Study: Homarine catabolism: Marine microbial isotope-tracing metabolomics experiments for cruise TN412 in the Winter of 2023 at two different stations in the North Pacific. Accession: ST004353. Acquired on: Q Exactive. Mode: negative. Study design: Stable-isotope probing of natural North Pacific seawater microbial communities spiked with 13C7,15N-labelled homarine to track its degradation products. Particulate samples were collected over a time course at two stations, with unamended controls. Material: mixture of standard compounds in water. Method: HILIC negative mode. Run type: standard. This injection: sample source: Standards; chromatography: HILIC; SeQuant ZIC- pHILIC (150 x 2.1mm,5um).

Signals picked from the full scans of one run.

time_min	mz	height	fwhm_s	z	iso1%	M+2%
0.05	68.996	5.9e4	6	-	-	-
0.10	114.019	4.9e5	6	-	-	-
0.10	85.003	4.8e5	4	-	-	-
0.10	140.046	4.4e5	5	-	-	-
0.10	72.008	4.1e5	5	-	-	-
0.10	100.039	3.6e5	9	-	-	-
0.10	101.035	3.0e5	3	-	-	-
0.10	154.062	2.1e5	6	-	-	-
0.10	88.003	1.8e5	13	-	-	-
0.10	165.041	1.6e5	17	-	-	-
0.10	112.998	9.1e4	7	-	-	-
0.10	99.008	8.9e4	4	-	-	-
0.10	157.011	8.4e4	4	-	-	-
0.11	78.918	3.7e5	7	-	-	-
0.13	526.828	4.8e5	8	-	-	-
0.13	654.788	3.1e5	10	-	-	-
0.13	560.316	2.6e5	9	-	-	-
0.13	378.886	2.1e5	6	-	-	-
0.13	696.775	1.9e5	8	-	-	-
0.13	633.295	1.5e5	8	-	-	-
0.13	356.904	1.4e5	5	-	-	-
0.14	134.071	3.4e5	25	-	-	-
0.14	296.908	2.8e5	9	-	-	-
0.14	802.741	2.1e5	8	-	-	-
0.14	119.024	1.9e5	72	-	-	-
0.14	754.083	1.7e5	5	-	-	-
0.14	719.263	1.2e5	8	-	-	-
0.14	101.980	1.0e5	11	-	-	-
0.16	172.062	4.3e5	99	-	-	-
0.16	652.790	2.6e5	8	-	-	-
0.16	683.441	2.0e5	7	-	-	-
0.16	61.017	2.0e5	14	-	-	-
0.16	732.093	1.7e5	9	-	-	-
0.16	134.059	1.6e5	11	-	-	-
0.16	155.035	1.5e5	38	-	-	-
0.16	96.044	6.8e4	7	-	-	-
0.17	738.758	4.9e5	8	-	-	-
0.17	295.406	2.0e5	8	-	-	-
0.17	844.721	2.0e5	6	-	-	-
0.17	590.815	1.3e5	8	-	-	-
0.19	283.264	4.5e5	139	-	-	-
0.19	61.017	3.7e5	5	-	-	-
0.19	791.741	2.7e5	10	-	-	-
0.19	613.298	2.0e5	10	-	-	-
0.19	686.278	1.9e5	7	-	-	-
0.19	63.991	1.4e5	19	-	-	-
0.19	123.889	6.2e4	11	-	-	-
0.19	82.048	5.7e4	8	-	-	-
0.21	82.953	1.7e5	15	-	-	-
0.21	877.707	1.4e5	10	-	-	-
0.21	117.091	1.1e5	7	-	-	-
0.21	131.043	1.1e5	39	-	-	-
0.21	146.046	1.0e5	18	-	-	-
0.22	205.073	7.7e4	7	-	-	-
0.24	91.021	1.9e5	24	-	-	-
0.24	124.001	9.6e4	32	-	-	-
0.24	61.004	7.2e4	9	-	-	-
0.27	108.056	3.9e5	21	-	-	-
0.27	110.071	1.1e5	18	-	-	-
0.27	158.035	1.0e5	16	-	-	-
0.27	76.003	9.5e4	25	-	-	-
0.27	197.083	7.3e4	5	-	-	-
0.27	63.999	6.9e4	16	-	-	-
0.29	89.013	3.1e5	110	-	-	-
0.29	164.082	2.2e5	22	-	-	-
0.29	196.062	1.7e5	7	-	-	-
0.29	242.105	7.9e4	14	-	-	-
0.29	223.073	7.9e4	11	-	-	-
0.29	170.046	7.3e4	19	-	-	-
0.30	210.078	2.0e5	21	-	-	-
0.30	132.039	6.7e4	4	-	-	-
0.32	119.043	8.0e4	12	-	-	-
0.32	251.105	5.8e4	9	-	-	-
0.33	142.040	1.9e5	47	-	-	-
0.33	336.889	7.3e4	18	-	-	-
0.33	215.105	5.8e4	8	-	-	-
0.36	256.236	1.4e5	21	-	-	-
0.36	124.059	7.1e4	14	-	-	-
0.36	272.019	5.1e4	8	-	-	-
0.36	212.016	4.7e4	9	-	-	-
0.38	117.020	1.2e5	17	-	-	-
0.38	255.100	9.0e4	16	-	-	-
0.38	64.018	7.9e4	22	-	-	-
0.38	158.055	7.8e4	26	-	-	-
0.38	135.038	7.0e4	8	-	-	-
0.38	90.034	6.0e4	10	-	-	-
0.38	267.100	5.3e4	11	-	-	-
0.40	61.001	4.2e5	31	-	-	-
0.40	170.072	7.2e4	11	-	-	-
0.40	152.082	6.5e4	10	-	-	-
0.40	767.413	5.1e4	5	-	-	-
0.40	151.070	4.9e4	14	-	-	-
0.40	96.032	4.7e4	10	-	-	-
0.41	199.062	7.3e4	27	-	-	-
0.41	179.093	5.6e4	6	-	-	-
0.43	61.001	3.2e5	18	-	-	-
0.43	139.937	8.6e4	23	-	-	-
0.43	172.070	8.5e4	28	-	-	-
0.43	356.904	7.6e4	11	-	-	-
0.43	176.046	7.1e4	15	-	-	-
0.44	237.089	1.2e5	31	-	-	-
0.44	214.109	9.0e4	13	-	-	-
0.44	187.081	7.8e4	11	-	-	-
0.44	85.003	6.4e4	8	-	-	-
0.44	167.960	5.6e4	13	-	-	-
0.46	61.036	9.2e4	24	-	-	-
0.46	187.098	7.8e4	21	-	-	-
0.46	164.057	6.5e4	24	-	-	-
0.46	129.045	5.8e4	7	-	-	-
0.46	134.046	5.7e4	9	-	-	-
0.48	61.017	5.0e5	13	-	-	-
0.48	185.976	8.9e4	32	-	-	-
0.48	212.236	5.0e4	7	-	-	-
0.49	277.925	6.4e4	4	-	-	-
0.51	312.012	1.2e5	43	-	-	-
0.51	109.941	7.7e4	23	-	-	-
0.51	123.889	4.8e4	10	-	-	-
0.51	508.838	4.6e4	9	-	-	-
0.52	560.316	7.7e4	10	-	-	-
0.52	802.741	6.2e4	5	-	-	-
0.54	61.017	3.8e5	5	-	-	-
0.54	66.017	7.5e4	38	-	-	-
0.56	791.740	7.6e4	5	-	-	-
0.57	139.062	6.5e4	19	-	-	-
0.59	252.100	7.6e4	27	-	-	-
0.59	168.049	5.0e4	16	-	-	-
0.60	63.999	7.4e4	40	-	-	-
0.62	170.072	8.4e4	12	-	-	-
0.62	134.054	8.4e4	35	-	-	-
0.62	170.047	7.3e4	22	-	-	-
0.62	124.971	6.0e4	8	-	-	-
0.62	87.019	5.8e4	14	-	-	-
0.62	93.019	5.4e4	14	-	-	-
0.63	227.021	5.3e4	4	-	-	-
0.65	178.073	7.0e4	32	-	-	-
0.65	100.002	6.5e4	33	-	-	-
0.66	417.976	6.8e4	23	-	-	-
0.66	177.041	5.3e4	9	-	-	-
0.68	213.089	2.4e5	65	-	-	-
0.68	158.046	2.3e5	14	-	-	-
0.68	204.089	2.0e5	15	-	-	-
0.68	228.089	1.8e5	5	-	-	-
0.68	175.098	8.8e4	18	-	-	-
0.68	151.070	8.3e4	24	-	-	-
0.68	176.093	8.1e4	58	-	-	-
0.68	215.094	7.7e4	46	-	-	-
0.68	135.038	7.4e4	51	-	-	-
0.68	97.003	6.6e4	48	-	-	-
0.68	64.005	6.2e4	7	-	-	-
0.68	163.070	6.2e4	9	-	-	-
0.68	231.100	5.8e4	7	-	-	-
0.68	226.085	5.7e4	8	-	-	-
0.68	92.013	5.6e4	16	-	-	-
0.68	123.030	5.5e4	10	-	-	-
0.69	144.056	4.8e5	69	-	-	-
0.69	116.024	3.9e5	39	-	-	-
0.69	151.062	1.4e5	16	-	-	-
0.69	115.029	1.3e5	44	-	-	-
0.69	211.073	1.3e5	9	-	-	-
0.69	185.046	8.4e4	21	-	-	-
0.69	148.070	8.1e4	63	-	-	-
0.69	119.043	7.7e4	40	-	-	-
0.69	129.045	7.1e4	34	-	-	-
0.69	99.925	6.4e4	19	-	-	-
0.69	149.071	5.6e4	7	-	-	-
0.71	117.020	1.4e5	16	-	-	-
0.71	187.081	7.2e4	39	-	-	-
0.73	117.091	9.6e4	153	-	-	-
0.74	213.074	1.7e5	9	-	-	-
0.76	96.032	4.7e4	9	-	-	-
0.77	112.051	9.2e4	43	-	-	-
0.77	134.046	5.0e4	6	-	-	-
0.79	185.976	5.0e4	6	-	-	-
0.80	164.065	1.0e5	18	-	-	-
0.80	239.140	5.8e4	10	-	-	-
0.82	165.077	2.3e5	42	-	-	-
0.82	124.059	7.8e4	16	-	-	-
0.82	92.026	6.8e4	7	-	-	-
0.82	101.982	6.8e4	12	-	-	-
0.82	192.089	6.1e4	21	-	-	-
0.83	93.045	1.2e5	28	-	-	-
0.83	242.105	9.1e4	47	-	-	-
0.83	377.983	8.3e4	53	-	-	-
0.85	67.029	3.9e5	67	-	-	-
0.85	61.115	1.8e5	14	-	-	-
0.85	94.040	1.7e5	32	-	-	-
0.85	125.071	1.2e5	37	-	-	-
0.85	137.071	1.0e5	56	-	-	-
0.85	101.981	6.6e4	5	-	-	-
0.85	252.100	6.2e4	80	-	-	-
0.85	132.039	4.5e4	11	-	-	-
0.86	214.109	7.2e4	23	-	-	-
0.86	112.998	6.0e4	9	-	-	-
0.86	115.014	5.6e4	15	-	-	-
0.86	149.071	5.3e4	20	-	-	-
0.86	80.916	5.1e4	9	-	-	-
0.88	120.043	6.3e4	16	-	-	-
0.88	199.098	5.4e4	8	-	-	-
0.88	264.101	4.4e4	11	-	-	-
0.89	124.971	5.9e4	7	-	-	-
0.91	85.003	7.1e4	24	-	-	-
0.91	160.087	7.1e4	24	-	-	-
0.91	180.077	6.5e4	20	-	-	-
0.91	266.116	5.9e4	34	-	-	-
0.91	215.009	4.5e4	6	-	-	-
0.91	293.177	4.4e4	9	-	-	-
0.92	96.032	6.3e4	4	-	-	-
0.92	212.132	4.9e4	20	-	-	-
0.94	154.061	6.5e4	24	-	-	-
0.94	232.084	5.8e4	19	-	-	-
0.94	174.042	4.9e4	6	-	-	-
0.96	240.100	6.5e4	18	-	-	-
0.96	181.051	5.7e4	10	-	-	-
0.96	129.091	4.9e4	17	-	-	-
0.96	267.100	4.6e4	11	-	-	-
0.96	143.082	4.4e4	13	-	-	-
0.97	217.084	6.9e4	20	-	-	-
0.99	184.062	2.2e5	28	-	-	-
0.99	61.036	9.0e4	10	-	-	-
0.99	61.004	7.3e4	18	-	-	-
0.99	226.073	6.5e4	32	-	-	-
0.99	64.005	6.3e4	17	-	-	-
0.99	100.003	5.8e4	18	-	-	-
0.99	103.029	5.8e4	15	-	-	-
0.99	175.098	5.5e4	8	-	-	-
0.99	126.066	5.4e4	10	-	-	-
0.99	101.035	5.2e4	6	-	-	-
0.99	77.013	5.0e4	7	-	-	-
1.00	61.017	4.7e5	9	-	-	-
1.00	108.039	1.7e5	44	-	-	-
1.00	143.035	1.2e5	13	-	-	-
1.00	132.019	8.8e4	7	-	-	-
1.00	152.082	7.3e4	8	-	-	-
1.00	105.982	7.1e4	5	-	-	-
1.00	211.912	6.6e4	12	-	-	-
1.00	123.030	6.4e4	15	-	-	-
1.00	212.235	6.1e4	8	-	-	-
1.00	148.087	5.5e4	17	-	-	-
1.00	282.111	4.6e4	8	-	-	-
1.02	134.071	3.7e5	92	-	-	-
1.02	61.018	2.1e5	9	-	-	-
1.02	93.028	8.3e4	47	-	-	-
1.02	184.007	7.6e4	24	-	-	-
1.02	145.059	4.8e4	16	-	-	-
1.02	134.045	4.7e4	13	-	-	-
1.03	84.044	2.0e5	39	-	-	-
1.03	116.034	6.6e4	31	-	-	-
1.03	110.037	4.9e4	5	-	-	-
1.03	197.058	4.8e4	8	-	-	-
1.03	157.012	4.5e4	16	-	-	-
1.05	108.056	4.4e5	43	-	-	-
1.05	104.024	2.1e5	17	-	-	-
1.05	101.982	7.7e4	17	-	-	-
1.05	251.105	7.4e4	21	-	-	-
1.06	123.936	4.7e4	18	-	-	-
1.08	207.088	6.3e4	28	-	-	-
1.08	83.032	6.0e4	16	-	-	-
1.08	215.069	5.6e4	26	-	-	-
1.08	226.110	5.3e4	9	-	-	-
1.08	173.058	4.7e4	15	-	-	-
1.09	93.019	6.0e4	21	-	-	-
1.11	223.074	7.6e4	15	-	-	-
1.11	199.062	6.3e4	35	-	-	-
1.11	337.906	4.5e4	6	-	-	-
1.13	348.388	8.5e4	21	-	-	-
1.13	188.082	4.6e4	11	-	-	-
1.14	243.100	1.1e5	65	-	-	-
1.14	158.054	7.9e4	11	-	-	-
1.14	108.032	7.0e4	17	-	-	-
1.14	240.100	4.6e4	16	-	-	-
1.16	99.055	8.9e4	8	-	-	-
1.16	171.138	4.5e4	13	-	-	-
1.17	132.039	7.0e4	54	-	-	-
1.19	103.029	7.4e4	6	-	-	-
1.20	101.982	6.0e4	29	-	-	-
1.20	87.008	5.1e4	32	-	-	-
1.22	134.894	5.7e4	45	-	-	-
1.22	64.005	5.6e4	7	-	-	-
1.22	212.132	5.2e4	27	-	-	-
1.23	129.091	5.9e4	16	-	-	-
1.26	61.001	2.5e5	6	-	-	-
1.26	545.102	1.1e5	14	-	-	-
1.26	453.851	5.9e4	7	-	-	-
1.26	336.901	4.4e4	8	-	-	-
1.28	212.018	5.6e4	7	-	-	-
1.28	116.034	4.9e4	6	-	-	-
1.28	74.993	4.3e4	5	-	-	-
1.29	64.018	6.4e4	9	-	-	-
1.29	151.039	5.9e4	27	-	-	-
1.34	298.943	2.3e5	8	-	-	-
1.34	179.093	6.8e4	52	-	-	-
1.34	124.001	5.7e4	22	-	-	-
1.35	61.017	3.4e5	5	-	-	-
1.35	738.758	7.7e4	14	-	-	-
1.37	290.140	6.4e4	10	-	-	-
1.37	78.918	4.6e4	11	-	-	-
1.38	140.977	2.9e5	38	-	-	-
1.38	152.082	8.6e4	15	-	-	-
1.38	239.068	8.0e4	9	-	-	-
1.38	176.046	6.3e4	14	-	-	-
1.38	283.638	4.5e4	8	-	-	-
1.40	214.109	5.5e4	5	-	-	-
1.41	170.072	5.7e4	26	-	-	-
1.41	121.028	5.7e4	13	-	-	-
1.43	144.964	4.5e5	6	-	-	-
1.43	652.791	5.2e4	6	-	-	-
1.44	80.024	7.1e4	21	-	-	-
1.44	96.019	6.8e4	29	-	-	-
1.44	215.105	6.7e4	60	-	-	-
1.46	413.077	1.4e5	9	-	-	-
1.46	263.939	1.1e5	5	-	-	-
1.46	685.775	8.9e4	5	-	-	-
1.46	151.023	6.5e4	10	-	-	-
1.46	293.176	6.5e4	21	-	-	-
1.46	101.034	5.0e4	12	-	-	-
1.46	323.063	4.5e4	5	-	-	-
1.48	265.937	8.8e4	4	-	-	-
1.48	123.030	6.7e4	18	-	-	-
1.48	266.116	6.0e4	15	-	-	-
1.48	111.038	5.1e4	10	-	-	-
1.48	220.084	5.0e4	7	-	-	-
1.48	215.069	5.0e4	33	-	-	-
1.48	153.066	4.7e4	7	-	-	-
1.48	116.933	4.4e4	11	-	-	-
1.49	211.074	1.3e5	17	-	-	-
1.49	110.024	9.4e4	69	-	-	-
1.49	96.044	8.2e4	60	-	-	-
1.49	181.051	6.0e4	11	-	-	-
1.49	177.041	5.4e4	37	-	-	-
1.49	207.088	5.2e4	5	-	-	-
1.49	199.082	4.3e4	7	-	-	-
1.51	119.024	2.2e5	20	-	-	-
1.51	164.057	9.2e4	13	-	-	-
1.51	170.047	8.6e4	36	-	-	-
1.51	64.018	8.0e4	14	-	-	-
1.51	264.101	7.1e4	9	-	-	-
1.51	377.983	6.5e4	10	-	-	-
1.51	226.110	6.0e4	25	-	-	-
1.51	126.030	5.5e4	26	-	-	-
1.51	145.059	5.2e4	6	-	-	-
1.51	269.116	4.7e4	6	-	-	-
1.51	163.963	4.4e4	9	-	-	-
1.52	61.001	1.9e5	5	-	-	-
1.52	217.084	6.1e4	7	-	-	-
1.55	333.192	2.3e5	9	1	23	-
1.55	66.017	7.6e4	52	-	-	-
1.55	85.003	5.6e4	44	-	-	-
1.57	171.138	8.4e4	23	-	-	-
1.57	61.004	8.3e4	12	-	-	-
1.57	272.019	8.2e4	68	-	-	-
1.58	157.012	4.6e4	7	-	-	-
1.60	129.091	5.9e4	12	-	-	-
1.60	190.943	5.1e4	7	-	-	-
1.60	199.170	4.4e4	16	-	-	-
1.61	579.811	8.5e4	19	-	-	-
1.61	92.026	6.6e4	10	-	-	-
1.61	101.981	4.8e4	46	-	-	-
1.61	174.042	4.6e4	10	-	-	-
1.63	61.017	3.7e5	8	-	-	-
1.63	165.040	2.8e5	7	-	-	-
1.63	317.125	1.2e5	8	-	-	-
1.64	215.093	6.9e4	13	-	-	-
1.64	135.970	6.6e4	35	-	-	-
1.64	97.051	4.9e4	15	-	-	-
1.66	157.123	5.1e5	8	1	9	-
1.66	61.017	2.1e5	14	-	-	-
1.66	175.097	1.3e5	8	-	-	-
1.66	78.918	6.8e4	21	-	-	-
1.67	199.062	7.9e4	53	-	-	-
1.67	226.073	6.1e4	15	-	-	-
1.67	377.983	5.8e4	22	-	-	-
1.69	89.042	1.1e5	10	-	-	-
1.69	126.066	6.3e4	10	-	-	-
1.69	738.758	4.4e4	10	-	-	-
1.72	135.019	6.2e4	40	-	-	-
1.72	314.900	5.6e4	7	-	-	-
1.73	147.084	1.5e5	9	-	-	-
1.73	258.135	9.7e4	7	-	-	-
1.73	207.088	5.9e4	17	-	-	-
1.73	184.007	5.4e4	23	-	-	-
1.73	168.077	5.0e4	14	-	-	-
1.73	162.030	4.5e4	8	-	-	-
1.75	61.002	2.5e5	11	-	-	-
1.75	206.046	9.8e4	208	-	-	-
1.76	139.062	7.0e4	55	-	-	-
1.78	96.056	5.0e5	58	-	-	-
1.78	76.987	5.0e5	12	-	-	-
1.78	185.083	2.4e5	129	-	-	-
1.78	143.107	1.8e5	10	-	-	-
1.78	163.070	8.2e4	6	-	-	-
1.78	187.081	7.2e4	33	-	-	-
1.78	185.046	6.7e4	66	-	-	-
1.78	68.024	6.6e4	19	-	-	-
1.78	203.057	5.3e4	9	-	-	-
1.78	105.032	4.7e4	9	-	-	-
1.78	206.068	4.6e4	6	-	-	-
1.79	231.087	5.0e5	6	1	15	-
1.79	84.019	1.9e5	25	-	-	-
1.79	303.109	1.0e5	7	-	-	-
1.79	200.057	9.6e4	31	-	-	-
